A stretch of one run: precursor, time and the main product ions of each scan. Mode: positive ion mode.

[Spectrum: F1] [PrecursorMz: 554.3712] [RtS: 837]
mz  norm. int.
339.268  13
356.293  100
357.297  30
374.306  21

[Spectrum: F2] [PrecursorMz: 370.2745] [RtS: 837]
mz  norm. int.
105.063  38
106.063  43
294.226  34
317.209  31
333.081  54
335.245  100
336.256  31
337.249  39
338.126  29
352.096  29
352.250  58
353.134  50
353.263  40
354.160  32

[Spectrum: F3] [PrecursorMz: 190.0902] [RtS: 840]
mz  norm. int.
91.045  25
103.049  53
105.066  100
106.064  21
113.036  13
115.054  40
117.053  19
118.058  20
120.067  9
128.041  19
130.055  18
134.062  41
143.076  14
144.076  14

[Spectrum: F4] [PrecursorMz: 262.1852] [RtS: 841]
mz  norm. int.
95.080  30
96.084  4
103.051  14
105.068  100
106.073  6
115.056  4
122.094  9

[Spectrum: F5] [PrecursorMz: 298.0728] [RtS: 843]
mz  norm. int.
91.047  43
93.063  28
95.080  58
97.060  9
105.066  100
106.073  13
107.078  48
109.101  12
117.065  11
119.080  29
121.106  10
147.113  9
263.199  60
265.073  13

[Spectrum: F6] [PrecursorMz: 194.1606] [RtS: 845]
mz  norm. int.
95.080  31
96.025  33
96.069  90
97.074  40
98.058  33
104.056  26
105.064  100
106.071  27
108.086  24
109.009  26
110.115  31
124.071  26
133.001  29
135.113  27

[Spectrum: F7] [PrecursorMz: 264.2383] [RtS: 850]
mz  norm. int.
91.043  100
93.058  45
95.083  28
98.092  16
102.056  19
105.067  36
106.073  18
107.079  14
109.046  14
115.053  16
118.103  17
123.107  17
155.113  16
247.061  16

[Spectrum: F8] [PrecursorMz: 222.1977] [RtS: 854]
mz  norm. int.
91.046  10
93.056  6
94.069  6
95.073  6
96.075  100
97.071  8
98.054  8
105.069  13
109.095  7
112.073  7
115.048  6
121.101  9
124.076  20
125.077  5

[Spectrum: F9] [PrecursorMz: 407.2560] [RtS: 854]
mz  norm. int.
105.060  12
107.085  11
132.044  100
150.055  17
319.239  12
335.236  11
337.246  25
354.274  49
355.273  17
370.272  13
372.287  55
373.296  11
387.276  11
388.293  13

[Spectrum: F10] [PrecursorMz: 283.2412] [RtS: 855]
mz  norm. int.
91.044  86
95.079  65
96.078  29
97.059  43
98.060  25
105.069  100
107.078  57
109.095  90
117.046  24
119.081  45
123.066  31
249.171  29
264.190  25
268.223  59

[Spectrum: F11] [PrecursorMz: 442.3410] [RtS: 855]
mz  norm. int.
105.066  23
117.088  53
262.097  16
305.116  18
311.169  26
328.203  97
329.202  24
367.278  14
415.159  14
423.240  14
424.255  19
425.304  100
426.214  39
440.292  31

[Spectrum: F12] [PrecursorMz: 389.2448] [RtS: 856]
mz  norm. int.
105.068  34
137.044  17
319.242  40
337.250  77
338.248  29
353.230  19
354.274  100
355.267  48
370.310  35
371.236  16
372.143  17
372.286  64
373.264  74
387.235  18

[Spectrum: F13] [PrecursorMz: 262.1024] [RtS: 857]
mz  norm. int.
89.031  5
90.029  15
92.044  7
102.032  4
116.047  100
117.046  47
118.056  11
120.041  24
130.040  7
142.049  8
143.059  53
144.052  15
145.041  25

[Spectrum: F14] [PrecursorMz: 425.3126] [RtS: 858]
mz  norm. int.
137.038  22
262.097  28
269.093  25
288.098  24
294.123  25
353.243  29
371.266  32
372.277  80
373.272  48
389.226  27
406.219  37
407.138  100
407.250  31
409.272  29

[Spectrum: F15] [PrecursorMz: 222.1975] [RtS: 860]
mz  norm. int.
91.048  13
93.061  7
94.058  8
95.082  23
96.073  100
97.088  12
98.056  29
105.065  7
107.082  29
109.095  15
110.061  21
112.070  47
121.094  9
124.079  39

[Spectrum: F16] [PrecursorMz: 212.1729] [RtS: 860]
mz  norm. int.
91.050  10
93.068  8
95.077  7
96.075  100
97.073  19
98.053  28
105.062  11
112.084  10
115.051  34
121.109  7
124.073  54
125.094  7
126.037  11
154.063  9

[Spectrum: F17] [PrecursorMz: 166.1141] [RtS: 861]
mz  norm. int.
83.076  25
91.050  30
95.066  18
100.120  5
103.053  17
104.984  5
105.062  100
106.065  15
106.958  13
109.057  35
113.987  4
122.058  5
123.083  26
138.909  17

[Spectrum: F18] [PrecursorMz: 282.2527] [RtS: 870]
mz  norm. int.
91.046  100
96.075  50
97.081  22
107.084  44
108.049  28
109.113  22
113.085  24
115.040  26
117.084  34
121.047  23
236.213  28
265.191  30
266.188  22
267.159  26

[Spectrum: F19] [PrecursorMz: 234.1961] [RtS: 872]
mz  norm. int.
91.047  30
92.053  7
93.059  15
95.080  20
96.051  8
100.067  21
103.053  15
104.053  12
105.068  100
106.054  7
107.079  27
109.097  13
119.084  11
124.072  8

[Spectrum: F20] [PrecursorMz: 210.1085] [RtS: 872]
mz  norm. int.
91.046  35
93.062  19
95.081  100
96.076  22
97.057  15
98.055  15
103.050  14
105.065  38
107.079  17
109.098  55
111.078  19
115.051  64
117.062  23
119.080  37

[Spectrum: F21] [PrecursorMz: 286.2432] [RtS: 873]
mz  norm. int.
91.047  29
93.062  20
95.080  96
96.086  11
97.060  11
105.067  35
107.085  46
109.098  55
117.067  10
121.100  14
135.114  12
251.199  30
268.226  100
269.231  14

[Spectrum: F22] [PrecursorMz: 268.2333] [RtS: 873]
mz  norm. int.
93.062  41
95.079  28
97.056  23
103.053  35
104.054  21
105.064  100
107.082  50
109.093  89
114.089  20
119.090  22
122.058  21
123.074  39
249.211  30
251.192  31

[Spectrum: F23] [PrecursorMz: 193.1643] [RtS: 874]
mz  norm. int.
91.047  33
92.052  9
93.060  9
95.081  33
97.068  8
103.050  26
105.066  100
106.073  8
107.082  38
109.084  16
117.061  9
119.079  12
122.064  8
133.109  12

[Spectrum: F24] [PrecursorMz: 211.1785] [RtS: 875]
mz  norm. int.
91.050  34
93.063  24
95.080  100
97.064  19
105.070  37
107.082  32
109.096  46
115.053  29
117.066  13
119.084  32
123.076  9
133.101  19
135.115  8
137.094  13

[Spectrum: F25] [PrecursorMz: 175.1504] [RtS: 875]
mz  norm. int.
91.050  100
95.088  25
103.054  54
105.065  51
107.096  28
109.098  26
112.015  56
114.037  15
115.061  17
117.071  30
119.083  38
133.118  33
134.103  15

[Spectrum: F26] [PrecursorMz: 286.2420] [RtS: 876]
mz  norm. int.
91.049  56
93.065  27
95.078  100
97.060  22
105.065  41
107.082  38
109.096  39
119.074  15
120.041  12
121.098  19
135.112  12
251.198  45
268.227  91
269.227  23

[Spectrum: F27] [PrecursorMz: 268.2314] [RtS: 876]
mz  norm. int.
91.047  100
95.009  32
95.077  96
98.085  61
105.075  49
107.088  57
108.080  36
109.088  37
114.089  35
116.052  42
117.053  33
119.078  30
120.036  31
221.106  33

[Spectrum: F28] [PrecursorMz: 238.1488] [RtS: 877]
mz  norm. int.
91.045  11
95.060  14
102.081  10
103.050  53
107.052  14
109.073  31
115.051  43
116.047  14
117.052  39
121.073  73
122.074  22
128.054  16
130.065  100
139.083  33

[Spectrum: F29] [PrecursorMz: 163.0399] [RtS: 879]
mz  norm. int.
93.073  15
103.049  27
105.068  100
106.059  7
108.029  11
121.111  20

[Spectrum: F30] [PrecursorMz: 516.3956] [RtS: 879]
mz  norm. int.
98.089  9
120.046  1
126.132  1
369.167  1
397.362  2
398.355  1
499.356  1
514.381  17
516.394  100

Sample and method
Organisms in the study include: Salinispora, Pseudomonas stutzeri, Pseudomonas plecoglossicida, Bacillus velezensis
Instrument: micrOTOF-Q II
Preparation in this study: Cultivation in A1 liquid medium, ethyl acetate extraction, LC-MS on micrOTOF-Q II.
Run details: material: culture extract; medium: A1 liquid medium; extract: ethyl acetate
Project: Dataset Creation from GNPS Molcular Networking - LOTE03
Accession: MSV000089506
